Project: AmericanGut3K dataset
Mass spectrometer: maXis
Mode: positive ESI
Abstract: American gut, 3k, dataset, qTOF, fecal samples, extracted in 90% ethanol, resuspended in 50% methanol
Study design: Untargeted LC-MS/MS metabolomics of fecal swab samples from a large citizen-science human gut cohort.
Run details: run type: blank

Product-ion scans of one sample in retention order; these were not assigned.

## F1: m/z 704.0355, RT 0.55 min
**++++, 60-100%** 644.0129
**++, 5-25%** 83.0185,84.9121,206.0850,583.9788,643.3933,643.9525,645.0129,685.9871
**+, 0-5%** 326.9506,398.9725,404.7732,460.9692,462.1224,470.9165,506.1763,518.0034,604.7560,625.7496,643.8153,668.0426,700.1878

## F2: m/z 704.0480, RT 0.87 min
**++++, 60-100%** 644.0103
**+++, 25-60%** 645.0186
**++, 5-25%** 132.9876,135.0061,206.2018,288.9495,395.9633,524.7311,643.8076
**+, 0-5%** 254.9301,342.2421,353.0184,373.9512,374.8310,375.9585,413.9736,514.8887,516.1379,524.9526,598.7891,643.9196,644.1409

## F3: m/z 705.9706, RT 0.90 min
**++++, 60-100%** 644.0153
**++, 5-25%** 582.0271,602.0168,645.0100
**+, 0-5%** 84.9104,86.0999,165.0028,177.0128,336.0135,346.9616,357.0839,420.9230,428.9227,460.8246,475.9748,533.9520,541.9195,571.8979,643.8840,646.0139,647.0312,669.7812

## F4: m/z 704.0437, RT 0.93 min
**++++, 60-100%** 644.0175
**++, 5-25%** 308.8152,431.9237,457.0145,498.8861,522.9997,562.0182,645.0089
**+, 0-5%** 135.0040,289.9400,310.9870,370.9749,394.8560,433.0139,458.7650,475.9999,520.1427,541.7994,557.0746,609.8829,631.1297,646.0295

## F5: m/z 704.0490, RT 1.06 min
**++++, 60-100%** 644.0095
**++, 5-25%** 85.0773,88.1129,102.9452,340.0067,362.8531,420.8770,516.8273,582.0105,602.5282,617.1630,645.0137,702.2803
**+, 0-5%** 311.1273,450.0852,519.0053,561.1251,578.0370,643.8901,645.3715,660.6072,685.9723

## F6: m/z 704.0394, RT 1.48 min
**++++, 60-100%** 644.0109
**++, 5-25%** 80.9453,86.0962,135.0064,192.9813,429.1140,470.8998,473.7358,636.0258,645.0130
**+, 0-5%** 224.8418,247.9364,446.9883,503.7661,505.1749,539.9938,576.0292,622.0244,645.9976,665.0626

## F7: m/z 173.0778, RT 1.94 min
**++++, 60-100%** 173.0796
**+++, 25-60%** 84.9605
**++, 5-25%** 88.0129,102.9661,110.1051,111.0514,120.9829,125.9865,131.0509,145.1414,150.0201,154.0882

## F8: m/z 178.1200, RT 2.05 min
**++++, 60-100%** 178.1226
**+++, 25-60%** 119.0483
**+, 0-5%** 101.9858,120.0577

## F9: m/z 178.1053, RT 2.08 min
**++++, 60-100%** 119.0506
**+++, 25-60%** 120.0448
**++, 5-25%** 91.0566,92.0579,97.1027,146.9461,149.0159

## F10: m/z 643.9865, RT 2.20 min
**++++, 60-100%** 640.9974
**+++, 25-60%** 155.0670,224.9246,242.8882,361.9290,365.1704,376.8242,455.1292,516.4525,556.1738,597.1953,628.8828
**++, 5-25%** 289.0112,393.8801,485.3814,507.9602,525.9205,556.0019,573.1874,584.6938,589.8799,641.5242

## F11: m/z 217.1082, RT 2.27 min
**++++, 60-100%** 135.0831,156.1440,158.1594,201.1507
**+++, 25-60%** 133.0954

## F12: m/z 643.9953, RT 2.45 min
**++++, 60-100%** 334.9026,432.0262,450.9508,463.8273,464.0408,468.0291,512.0898,583.1105,589.0797
**+++, 25-60%** 310.8855,371.9154,406.8647,474.8500,641.4471

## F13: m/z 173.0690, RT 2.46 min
**++++, 60-100%** 84.9607,132.0037,150.0118
**+++, 25-60%** 87.0433,151.9872

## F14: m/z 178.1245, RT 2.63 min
**++++, 60-100%** 178.1227
**++, 5-25%** 91.0572,119.0469
**+, 0-5%** 84.9602,136.9341,150.0093

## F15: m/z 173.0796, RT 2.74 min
**++++, 60-100%** 173.0815
**+++, 25-60%** 132.0074
**++, 5-25%** 74.9298,118.9093,125.9620,126.9666,128.1019,131.9500

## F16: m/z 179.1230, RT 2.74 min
**++++, 60-100%** 91.0558,179.1226
**+++, 25-60%** 119.0496,125.0183,142.9675

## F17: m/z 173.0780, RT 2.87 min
**++++, 60-100%** 173.0776
**++, 5-25%** 84.9601,87.0441,122.0179,132.0072,150.9410,154.9672

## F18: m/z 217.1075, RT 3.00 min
**++++, 60-100%** 217.1036
**++, 5-25%** 131.0440,141.1152,163.1118,181.1226,186.9286,192.9506,193.0040

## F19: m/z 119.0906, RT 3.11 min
**++++, 60-100%** 91.0555,92.0495,119.0872

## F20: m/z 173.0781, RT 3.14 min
**++++, 60-100%** 173.0801
**++, 5-25%** 107.0161,132.0075,137.0776,143.0849,150.0130,154.0417,155.9761
**+, 0-5%** 155.1028

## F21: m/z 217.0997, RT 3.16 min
**++++, 60-100%** 107.0496,193.0057,215.0974
**+++, 25-60%** 80.9473,127.1144,136.9325,168.9159,178.9863,189.0263,194.9368,204.1693,211.0122,215.1234

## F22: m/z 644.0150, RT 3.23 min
**++++, 60-100%** 644.0145
**++, 5-25%** 157.0805,164.9213,169.9267,193.9120,229.1284,313.1997,364.4489,393.8706,395.9455,400.3077,445.3799,457.7432,476.1362,480.0982,510.2559,510.7614,543.8264,570.7635,599.4847,624.8840,640.4210

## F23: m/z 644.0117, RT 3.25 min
**++++, 60-100%** 644.0073
**++, 5-25%** 82.9430,134.9997,191.0675,223.1130,241.1351,276.9090,290.9384,344.0335,354.8896,421.0820,429.8393,466.7887,531.8265,540.6987,590.9481,602.0389,625.8087,641.1010
**+, 0-5%** 243.0459,308.8770,470.1140

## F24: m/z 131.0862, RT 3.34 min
**++++, 60-100%** 131.0843
**++, 5-25%** 78.9958,86.0961,88.0125,113.0205,129.0739
**+, 0-5%** 128.0586

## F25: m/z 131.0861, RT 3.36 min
**++++, 60-100%** 131.0847
**++, 5-25%** 86.0962,88.0147,108.9976,111.0176,113.9652,116.0628,129.0693
**+, 0-5%** 113.0615

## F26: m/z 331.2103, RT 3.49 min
**++++, 60-100%** 331.2059
**++, 5-25%** 211.0010,244.1121,298.0543,303.0058,329.1269,329.1932
**+, 0-5%** 98.9874,228.0229

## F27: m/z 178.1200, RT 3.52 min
**++++, 60-100%** 178.1226
**+++, 25-60%** 119.0488
**++, 5-25%** 91.0508,130.9980,143.0710,160.9674

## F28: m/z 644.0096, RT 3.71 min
**++++, 60-100%** 644.0129
**++, 5-25%** 133.0592,193.0341,227.1341,241.0209,281.1818,331.9384,346.9327,410.9843,454.7441,466.1013,478.9575,490.9217,540.0885,553.9634,556.8671,564.7414,606.9407,617.9725,622.9733,623.0964,641.0227

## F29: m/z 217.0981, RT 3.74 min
**++++, 60-100%** 134.8903,155.0884
**+++, 25-60%** 173.0850,194.9399

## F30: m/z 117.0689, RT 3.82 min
**++++, 60-100%** 117.0715
**+++, 25-60%** 75.0276

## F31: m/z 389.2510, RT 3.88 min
**++++, 60-100%** 389.2515
**++, 5-25%** 119.0819,149.0227,192.0230,199.9895,214.8253,258.9919,294.8317,309.2085,320.8999,348.8911,376.9998,387.1772,387.2346
**+, 0-5%** 155.0874,173.0828,194.9448,244.0005,330.9790,340.0100,366.9694

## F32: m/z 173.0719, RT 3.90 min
**++++, 60-100%** 87.0444,118.1233,119.0502,150.0113

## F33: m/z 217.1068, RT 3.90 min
**++++, 60-100%** 217.1053
**+++, 25-60%** 133.0485
**++, 5-25%** 80.0506,95.0834,116.0490,127.0904,135.9231,202.0773,212.9533

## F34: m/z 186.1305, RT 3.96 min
**++++, 60-100%** 163.1149
**+++, 25-60%** 145.1024
**++, 5-25%** 75.0290,76.0275,77.0046,89.0401,89.9416,97.9905,99.0612,127.0965,141.0551,162.0109,164.1140,167.1461,179.9758,181.1286,182.1310,186.1279
**+, 0-5%** 148.0840,165.1196,181.9486,184.0963

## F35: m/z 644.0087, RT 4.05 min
**++++, 60-100%** 644.0123
**++, 5-25%** 126.0498,132.9899,175.0300,185.1625,295.1132,322.2280,332.9732,342.9482,357.0835,413.0457,423.1510,483.0208,491.0802,528.8451,542.8533,555.9550,583.9019,583.9488,594.9377,607.8613,623.5032

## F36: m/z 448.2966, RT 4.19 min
**++++, 60-100%** 448.2907
**+++, 25-60%** 82.9439,85.1008,164.9216,251.0076,326.9552,367.2783,381.8372,387.1663,428.9596
**++, 5-25%** 95.0876,169.0444,195.0026,222.1416,251.1634,316.9516,317.9344,362.1573,370.8619,425.0537,428.3282,430.2551

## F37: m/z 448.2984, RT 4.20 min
**++++, 60-100%** 448.2935
**+++, 25-60%** 186.8902,207.1111,422.0575
**++, 5-25%** 80.9463,167.0750,203.0565,218.9518,232.9878,306.8410,317.8532,329.1669,332.9448,335.0688,393.9831,424.5081,446.2150

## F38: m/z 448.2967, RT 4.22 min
**++++, 60-100%** 448.2987
**++, 5-25%** 132.9841,161.1271,175.0344,188.1310,198.8789,212.9613,218.8677,227.0671,231.0184,273.0757,288.9161,289.1019,313.1905,337.1387,361.0429,378.0583,386.9818,412.8054,415.9927,427.9843,446.2557

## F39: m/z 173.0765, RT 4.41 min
**++++, 60-100%** 173.0771
**++, 5-25%** 81.0709,110.9490,113.1086,117.0683,132.0052,150.0156

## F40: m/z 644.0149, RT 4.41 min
**++++, 60-100%** 644.0058
**++, 5-25%** 80.9502,107.9659,157.9930,177.0239,211.1386,233.9830,244.0327,284.9147,393.9683,440.8515,469.9328,502.4657,555.0289,556.1371,557.1879,560.8127,583.2200,589.0669,605.7560,641.0351,641.1404

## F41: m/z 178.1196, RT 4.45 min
**++++, 60-100%** 119.0504
**+++, 25-60%** 135.9771,143.1067,158.0197,175.0291

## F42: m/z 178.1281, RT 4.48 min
**++++, 60-100%** 119.0491
**+++, 25-60%** 120.0525
**++, 5-25%** 92.0572,121.0270,136.9315,149.0221

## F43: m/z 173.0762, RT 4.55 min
**++++, 60-100%** 173.0771
**++, 5-25%** 130.0073,131.9331,150.0140
**+, 0-5%** 114.0904,131.0070,149.9352

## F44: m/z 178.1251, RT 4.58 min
**++++, 60-100%** 178.1233
**++, 5-25%** 91.0570,98.9840,119.0477,132.0058,135.0772

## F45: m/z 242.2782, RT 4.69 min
**++++, 60-100%** 142.1598,186.2212
**+++, 25-60%** 184.2039
**++, 5-25%** 185.2124,186.1215

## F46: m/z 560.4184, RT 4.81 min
**++++, 60-100%** 117.0908,541.3924,558.4178
**+++, 25-60%** 175.1301,542.3918
**++, 5-25%** 113.0689,135.0009,176.1363,178.1269,202.9953,233.1506,273.0649,291.2125,292.2244,352.1457,360.9935,413.9435,434.9298,516.8922,524.1289,539.1677,558.2944

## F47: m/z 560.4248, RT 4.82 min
**++++, 60-100%** 117.0915,541.3924,558.4151
**+++, 25-60%** 175.1310
**++, 5-25%** 117.0711,176.1395,204.0658,233.1738,251.1878,291.2138,292.2308,349.2592,351.0689,426.3014,451.8488,453.0255,518.9108,518.9879,524.1779,542.4040,543.3930,560.4298

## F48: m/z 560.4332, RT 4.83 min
**++++, 60-100%** 117.0910,541.3926,558.4198
**+++, 25-60%** 175.1317,233.1733
**++, 5-25%** 135.1063,291.2127,349.2557,541.3502,542.3612,542.4117,543.4037
**+, 0-5%** 116.9383,159.1354,217.0893,242.9849,367.2777,386.9829,496.9783,508.2712,519.9878,529.7135

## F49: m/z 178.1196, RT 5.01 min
**++++, 60-100%** 178.1234
**+++, 25-60%** 119.0508
**++, 5-25%** 91.0577,120.0530,125.9724,145.0356,161.0966,162.0839,172.9525

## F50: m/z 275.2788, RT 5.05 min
**++++, 60-100%** 256.2635
**+++, 25-60%** 86.9622,118.0666,151.1025,231.2526,269.7809,275.2819
**++, 5-25%** 257.2657

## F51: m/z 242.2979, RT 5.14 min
**++++, 60-100%** 99.1172,142.1577
**+++, 25-60%** 109.0995,129.0611,130.1597,136.1190,184.2039,212.0911

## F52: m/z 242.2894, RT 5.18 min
**++++, 60-100%** 85.0905,142.1599,184.2186,221.0461
**+++, 25-60%** 159.9724

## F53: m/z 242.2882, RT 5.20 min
**++++, 60-100%** 89.0570,142.1561,186.2201
**+++, 25-60%** 228.1900,236.0774

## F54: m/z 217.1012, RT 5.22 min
**++++, 60-100%** 88.9499,98.9779,129.0585,147.0603
**+++, 25-60%** 133.9243,155.0568,175.1507,181.1208,188.0731,199.1446

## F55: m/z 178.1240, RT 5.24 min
**++++, 60-100%** 178.1228
**+++, 25-60%** 119.0494
**++, 5-25%** 174.9817
**+, 0-5%** 117.0751,159.9641

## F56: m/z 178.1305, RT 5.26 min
**++++, 60-100%** 119.0485
**+++, 25-60%** 120.0508

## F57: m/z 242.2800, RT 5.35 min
**++++, 60-100%** 93.0715,213.9179,220.9480
**+++, 25-60%** 86.1056,137.9651,142.1646,186.2236

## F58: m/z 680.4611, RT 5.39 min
**++++, 60-100%** 680.4645
**+++, 25-60%** 588.9995,676.4877
**++, 5-25%** 171.1138,184.9826,195.0843,222.9488,285.0157,315.0890,422.9012,437.1994,469.9558,487.0316,494.2673,550.8609,551.3109,559.2205,578.9944,579.9645,609.4019,625.2234,634.7130

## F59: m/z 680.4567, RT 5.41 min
**++++, 60-100%** 680.4653
**+++, 25-60%** 678.3484
**++, 5-25%** 163.9790,194.0669,297.8776,342.9188,351.3815,359.1137,518.7438,524.4293,583.4055,622.0009,628.7077,677.4659

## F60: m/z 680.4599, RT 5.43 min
**++++, 60-100%** 680.4623
**++, 5-25%** 77.0172,121.0975,158.0060,178.1644,187.9506,234.8956,240.0836,246.9218,267.9430,341.8232,341.9925,383.1421,413.2773,475.6974,513.3334,531.0659,559.3387,575.1486,601.0422,622.0049,642.1566

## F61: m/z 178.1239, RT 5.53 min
**++++, 60-100%** 178.1221
**+++, 25-60%** 119.0497
**++, 5-25%** 91.0568
**+, 0-5%** 154.0312

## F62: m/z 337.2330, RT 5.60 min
**++++, 60-100%** 337.2368
**++, 5-25%** 80.9482,94.0399,99.0361,113.1266,145.0430,171.1306,223.1183
**+, 0-5%** 335.1512

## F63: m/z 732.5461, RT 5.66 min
**++++, 60-100%** 732.5525
**++, 5-25%** 99.0801,117.0885,118.0933,175.1271,233.1655,359.2219,381.9425,384.8585,715.5282,716.4988,729.4277
**+, 0-5%** 251.1836,285.1365,322.9943,384.1252,414.9739,426.0936,437.1864,541.3384,579.9642,730.3798
